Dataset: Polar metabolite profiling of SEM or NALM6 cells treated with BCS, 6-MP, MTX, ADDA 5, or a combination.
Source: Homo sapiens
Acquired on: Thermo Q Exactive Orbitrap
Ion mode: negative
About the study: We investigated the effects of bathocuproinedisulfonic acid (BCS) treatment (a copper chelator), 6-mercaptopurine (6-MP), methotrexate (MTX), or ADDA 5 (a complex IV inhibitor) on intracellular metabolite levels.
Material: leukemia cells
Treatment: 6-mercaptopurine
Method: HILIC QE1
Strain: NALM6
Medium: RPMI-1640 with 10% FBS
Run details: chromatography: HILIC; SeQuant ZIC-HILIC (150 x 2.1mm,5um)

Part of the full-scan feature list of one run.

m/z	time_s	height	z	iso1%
335.017	512	1.5e6	1	24
374.085	512	1.5e6	-	-
366.971	512	1.4e6	-	-
253.002	512	1.4e6	-	-
122.025	512	1.3e6	-	-
255.233	512	1.3e6	1	25
302.052	512	1.3e6	-	-
175.086	512	1.3e6	-	-
262.018	512	1.3e6	-	-
146.018	512	1.2e6	-	-
366.068	512	1.2e6	-	-
294.083	512	1.2e6	-	-
589.026	512	1.1e6	-	-
153.020	512	1.1e6	-	-
353.009	512	1.1e6	-	-
137.036	512	1.0e6	-	-
390.037	512	1.0e6	-	-
146.040	512	1.0e6	-	-
426.938	512	1.0e6	-	-
135.057	512	1.0e6	-	-
364.991	512	9.8e5	-	-
275.041	512	9.3e5	-	-
261.062	512	9.2e5	-	-
152.035	512	8.8e5	-	-
363.038	512	8.4e5	-	-
382.025	512	8.3e5	-	-
432.061	512	7.5e5	-	-
386.066	512	7.4e5	-	-
505.064	512	7.2e5	-	-
476.071	512	7.1e5	-	-
335.965	512	7.0e5	-	-
501.046	512	7.0e5	-	-
427.055	512	6.8e5	-	-
287.041	512	6.7e5	-	-
283.265	512	6.5e5	-	-
335.062	512	6.3e5	-	-
322.078	512	5.8e5	-	-
272.089	512	5.7e5	-	-
390.049	512	5.6e5	-	-
608.943	512	5.6e5	-	-
230.067	512	5.5e5	-	-
247.094	512	5.3e5	-	-
409.009	512	5.2e5	-	-
142.015	512	5.2e5	-	-
535.028	512	5.1e5	-	-
273.073	512	5.0e5	-	-
167.005	512	4.9e5	-	-
405.068	512	4.9e5	-	-
263.041	512	4.8e5	-	-
249.025	512	4.8e5	-	-
248.050	512	4.8e5	-	-
394.052	512	4.7e5	-	-
568.129	512	4.7e5	-	-
343.091	512	4.7e5	-	-
319.048	512	4.7e5	-	-
551.122	512	4.5e5	-	-
232.047	512	4.4e5	-	-
183.030	512	4.4e5	-	-
278.052	512	4.3e5	-	-
433.082	512	4.0e5	-	-
444.008	512	4.0e5	-	-
235.046	512	3.9e5	-	-
449.107	512	3.8e5	-	-
523.076	512	3.8e5	-	-
631.072	512	3.8e5	-	-
228.051	512	3.7e5	-	-
306.008	512	3.7e5	-	-
240.052	512	3.7e5	-	-
244.059	515	1.5e6	-	-
137.041	520	1.4e6	-	-
118.051	520	1.4e6	-	-
244.059	520	6.6e5	-	-
150.044	520	6.2e5	-	-
251.024	522	6.8e5	-	-
73.017	523	2.6e6	-	-
103.004	523	1.7e6	-	-
144.007	523	1.4e6	-	-
153.991	523	4.6e5	-	-
245.972	525	2.2e6	-	-
154.981	525	5.9e5	-	-
96.960	525	5.6e5	-	-
354.062	525	5.4e5	-	-
306.077	525	4.3e5	-	-
686.122	526	4.2e5	1	23
506.059	527	5.1e6	1	17
307.065	527	4.3e6	1	7
154.015	527	1.9e6	-	-
251.024	527	8.8e5	-	-
244.059	527	7.3e5	-	-
525.038	527	4.4e5	1	32
473.081	527	4.3e5	1	21
273.073	527	4.1e5	1	27
171.007	528	2.5e6	-	-
155.993	528	1.9e6	-	-
476.071	528	1.8e6	-	-
85.004	528	8.5e5	-	-
124.040	528	7.8e5	-	-
134.047	528	6.9e5	-	-
558.066	528	6.0e5	-	-
200.998	528	6.0e5	-	-
335.063	528	4.6e5	-	-
181.062	528	4.2e5	-	-
123.057	528	4.2e5	-	-
172.062	528	4.1e5	-	-
198.986	528	3.7e5	-	-
197.003	530	1.1e6	-	-
259.057	530	5.5e5	-	-
181.992	530	3.9e5	-	-
413.067	531	1.8e6	1	18
291.084	531	1.5e6	1	13
247.094	531	6.0e5	-	-
196.062	531	7.5e5	-	-
153.031	531	5.7e5	-	-
322.981	531	4.5e5	-	-
129.030	533	8.9e5	-	-
76.012	533	6.8e5	-	-
154.051	533	6.0e5	-	-
96.970	535	2.2e6	-	-
381.982	535	2.1e6	1	16
365.084	535	1.7e6	1	14
126.020	535	1.6e6	-	-
80.965	535	1.6e6	-	-
136.040	535	1.6e6	-	-
275.041	535	1.4e6	1	12
274.057	535	1.3e6	1	10
385.063	535	1.2e6	-	-
160.041	535	1.1e6	-	-
302.052	535	1.0e6	1	13
248.078	535	1.0e6	-	-
189.052	535	9.5e5	-	-
213.002	535	9.2e5	-	-
122.025	535	8.8e5	-	-
319.031	535	8.1e5	-	-
144.030	535	7.9e5	-	-
140.035	535	7.7e5	-	-
114.020	535	7.7e5	-	-
336.106	535	7.6e5	1	15
193.062	535	7.3e5	-	-
151.051	535	6.9e5	-	-
118.999	535	6.8e5	-	-
179.046	535	6.6e5	-	-
244.059	535	6.6e5	-	-
290.991	535	6.2e5	-	-
364.070	535	5.9e5	1	16
130.015	535	5.8e5	-	-
531.987	535	5.5e5	-	-
337.042	535	5.4e5	-	-
168.984	535	5.3e5	-	-
341.045	535	5.2e5	-	-
110.991	535	5.1e5	-	-
172.958	535	4.9e5	-	-
212.075	535	4.7e5	-	-
293.176	535	4.6e5	-	-
162.041	535	4.5e5	-	-
199.025	535	4.5e5	-	-
363.038	535	4.3e5	-	-
142.051	535	4.3e5	-	-
337.090	535	4.2e5	-	-
186.038	535	4.1e5	-	-
267.073	535	4.0e5	-	-
197.978	535	3.9e5	-	-
159.030	535	3.8e5	-	-
350.976	535	3.7e5	-	-
248.969	536	1.5e6	1	12
458.041	536	8.2e5	1	8
409.099	536	7.8e5	-	-
199.991	536	4.7e5	-	-
382.081	536	3.7e5	-	-
140.965	538	7.7e5	-	-
381.049	544	4.2e5	-	-
117.019	546	4.9e6	-	-
426.023	546	2.2e6	1	10
339.058	546	1.0e6	1	17
318.095	546	8.4e5	1	16
608.081	546	7.0e5	1	19
147.023	546	6.4e5	-	-
129.014	546	5.8e5	-	-
313.045	546	4.7e5	-	-
429.059	546	4.3e5	-	-
403.063	546	4.1e5	-	-
323.029	546	3.7e5	-	-
121.030	546	3.7e5	-	-
146.022	549	1.5e6	-	-
129.015	551	1.1e6	-	-
173.009	553	6.0e6	1	5
89.024	553	5.9e6	-	-
426.058	553	5.3e6	-	-
71.014	553	5.2e6	-	-
339.960	553	4.6e6	-	-
306.986	553	4.3e6	1	11
302.534	553	4.3e6	2	33
257.982	553	3.9e6	1	13
110.025	553	3.3e6	-	-
112.012	553	2.6e6	-	-
367.052	553	2.6e6	1	16
425.004	553	2.6e6	1	17
154.015	553	2.4e6	-	-
302.052	553	1.9e6	1	11
426.023	553	1.8e6	1	4
423.040	553	1.7e6	-	-
191.029	553	1.5e6	-	-
191.011	553	1.4e6	-	-
443.014	553	1.4e6	1	14
129.014	553	1.4e6	-	-
341.073	553	1.4e6	1	12
361.019	553	1.4e6	1	11
320.063	553	1.4e6	-	-
217.016	553	1.3e6	-	-
343.029	553	1.2e6	1	14
277.057	553	1.2e6	-	-
281.028	553	1.1e6	1	3
152.981	553	1.1e6	-	-
599.020	553	1.1e6	1	13
291.084	553	1.0e6	1	4
385.063	553	1.0e6	1	15
441.051	553	1.0e6	1	20
405.030	553	9.8e5	-	-
341.975	553	9.4e5	-	-
381.982	553	9.0e5	1	20
253.050	553	9.0e5	-	-
321.047	553	8.9e5	-	-
249.062	553	8.5e5	-	-
503.056	553	8.5e5	-	-
133.014	553	8.5e5	-	-
275.041	553	8.4e5	-	-
274.057	553	8.0e5	-	-
502.981	553	7.6e5	1	9
335.017	553	7.5e5	-	-
339.058	553	7.3e5	-	-
361.040	553	7.0e5	-	-
381.049	553	6.6e5	-	-
337.042	553	6.6e5	-	-
365.054	553	5.8e5	-	-
251.018	553	5.8e5	-	-
617.031	553	5.8e5	1	20
299.039	553	5.1e5	-	-
520.992	553	5.1e5	1	28
379.030	553	4.7e5	-	-
613.141	553	4.4e5	1	25
136.033	553	4.3e5	-	-
230.067	553	4.3e5	-	-
305.052	553	4.3e5	-	-
256.047	553	4.3e5	-	-
265.057	553	4.2e5	-	-
168.991	553	4.0e5	-	-
113.005	553	3.8e5	-	-
137.025	553	3.8e5	-	-
263.018	553	3.8e5	-	-
465.089	553	3.7e5	-	-
144.007	554	1.4e6	-	-
601.071	554	8.4e5	1	26
382.063	554	7.9e5	1	7
583.061	554	5.7e5	1	13
275.014	554	5.6e5	-	-
461.025	554	4.8e5	1	14
255.233	556	8.7e5	1	19
293.176	556	4.0e5	-	-
88.012	557	3.0e6	-	-
337.042	557	8.3e5	-	-
76.970	557	7.8e5	-	-
586.993	557	4.8e5	-	-
130.999	559	2.8e6	-	-
119.035	559	2.7e6	-	-
86.001	559	1.5e6	-	-
116.983	559	1.0e6	-	-
208.046	559	8.5e5	-	-
204.999	559	6.1e5	-	-
189.004	559	4.6e5	-	-
95.980	559	4.4e5	-	-
368.056	559	3.9e5	-	-
399.042	562	7.3e5	-	-
103.004	564	1.7e6	-	-
88.988	565	2.1e6	-	-
73.030	565	1.2e6	-	-
417.053	565	1.0e6	1	28
72.993	565	8.3e5	-	-
193.035	565	7.8e5	-	-
98.025	565	6.8e5	-	-
183.007	565	6.4e5	-	-
116.035	565	5.8e5	-	-
406.032	567	5.6e6	-	-
306.986	567	4.2e6	1	11
424.043	567	3.8e6	-	-
257.982	567	3.5e6	1	14
100.041	567	3.0e6	-	-
294.084	567	2.4e6	1	9
106.996	567	2.2e6	-	-
228.997	567	1.8e6	-	-
199.983	567	1.5e6	-	-
277.018	567	1.5e6	1	11
366.068	567	1.4e6	-	-
161.009	567	1.4e6	-	-
184.025	567	1.3e6	-	-
399.042	567	1.3e6	1	22
382.063	567	1.2e6	1	14
277.057	567	1.2e6	-	-
365.084	567	1.1e6	-	-
166.015	567	1.1e6	-	-
140.035	567	1.1e6	-	-
255.233	567	1.1e6	1	16
366.971	567	1.0e6	-	-
335.017	567	1.0e6	1	16
440.999	567	1.0e6	1	13
320.063	567	9.7e5	-	-
421.025	567	9.4e5	-	-
341.073	567	8.9e5	-	-
338.074	567	8.8e5	-	-
172.025	567	8.2e5	-	-
504.010	567	8.0e5	-	-
363.039	567	7.8e5	1	20
129.039	567	7.7e5	-	-
347.041	567	7.7e5	-	-
321.047	567	7.6e5	-	-
339.057	567	7.5e5	-	-
520.005	567	6.6e5	-	-
379.033	567	6.6e5	-	-
207.051	567	6.0e5	-	-
153.031	567	6.0e5	-	-
381.049	567	5.9e5	1	22
337.089	567	5.7e5	-	-
132.030	567	5.7e5	-	-
481.040	567	5.6e5	2	69
422.989	567	5.3e5	1	15
200.998	567	5.3e5	-	-
601.072	567	5.0e5	-	-
142.015	567	5.0e5	-	-
168.984	567	4.6e5	-	-
364.053	567	4.5e5	-	-
381.543	567	4.4e5	-	-
615.015	567	4.3e5	1	32
249.062	567	4.2e5	-	-
431.077	567	4.2e5	1	33
602.988	567	4.2e5	-	-
183.013	567	4.1e5	-	-
363.069	567	4.1e5	-	-
439.035	567	4.0e5	-	-
283.265	567	4.0e5	-	-
167.005	567	3.9e5	-	-
276.073	567	3.9e5	-	-
193.008	567	3.7e5	-	-
233.012	567	3.7e5	-	-
186.953	567	3.7e5	-	-
574.091	567	3.7e5	1	7
422.027	569	4.3e6	-	-
123.999	569	1.9e6	-	-
138.986	569	6.8e5	-	-
151.051	569	6.6e5	-	-
141.019	569	6.0e5	-	-
189.021	569	6.0e5	-	-
169.014	569	5.4e5	-	-
438.983	569	4.7e5	-	-
160.041	569	4.6e5	-	-
415.038	570	3.3e6	1	13
437.019	570	1.0e6	1	13
118.999	570	8.9e5	-	-
197.003	570	5.9e5	-	-
198.990	572	2.2e6	-	-
109.041	572	9.2e5	-	-
134.047	572	6.3e5	-	-
135.057	572	5.9e5	-	-
177.031	572	5.4e5	-	-
322.981	572	4.6e5	-	-
245.972	575	5.1e6	-	-
96.970	575	2.8e6	-	-
453.995	575	4.5e5	-	-
333.060	578	1.0e6	-	-
227.961	578	1.0e6	1	11
154.981	578	7.1e5	-	-
170.046	578	7.0e5	-	-
152.989	578	6.9e5	-	-
170.010	578	6.6e5	-	-
323.062	578	5.1e5	1	18
335.074	578	4.8e5	-	-
305.052	578	4.6e5	1	10
409.099	578	4.6e5	-	-
121.041	578	4.6e5	-	-
259.023	578	4.1e5	-	-
183.971	580	1.3e6	-	-
303.055	580	3.9e5	-	-
96.970	583	4.9e6	-	-
363.002	585	5.9e6	-	-
377.018	585	4.6e6	-	-
319.012	585	3.5e6	-	-
349.023	585	3.5e6	-	-
302.052	585	2.9e6	-	-
395.028	585	2.5e6	-	-
201.004	585	2.4e6	-	-
392.017	585	2.2e6	-	-
185.009	585	1.8e6	-	-
362.006	585	1.6e6	-	-
351.038	585	9.2e5	-	-
78.959	585	7.1e5	-	-
428.950	585	7.1e5	-	-
394.032	585	6.9e5	-	-
116.983	585	3.9e5	-	-
377.018	588	5.8e6	1	14
273.073	588	5.5e6	1	10
96.970	588	4.8e6	-	-
306.986	588	4.0e6	1	13
578.960	588	3.7e6	-	-
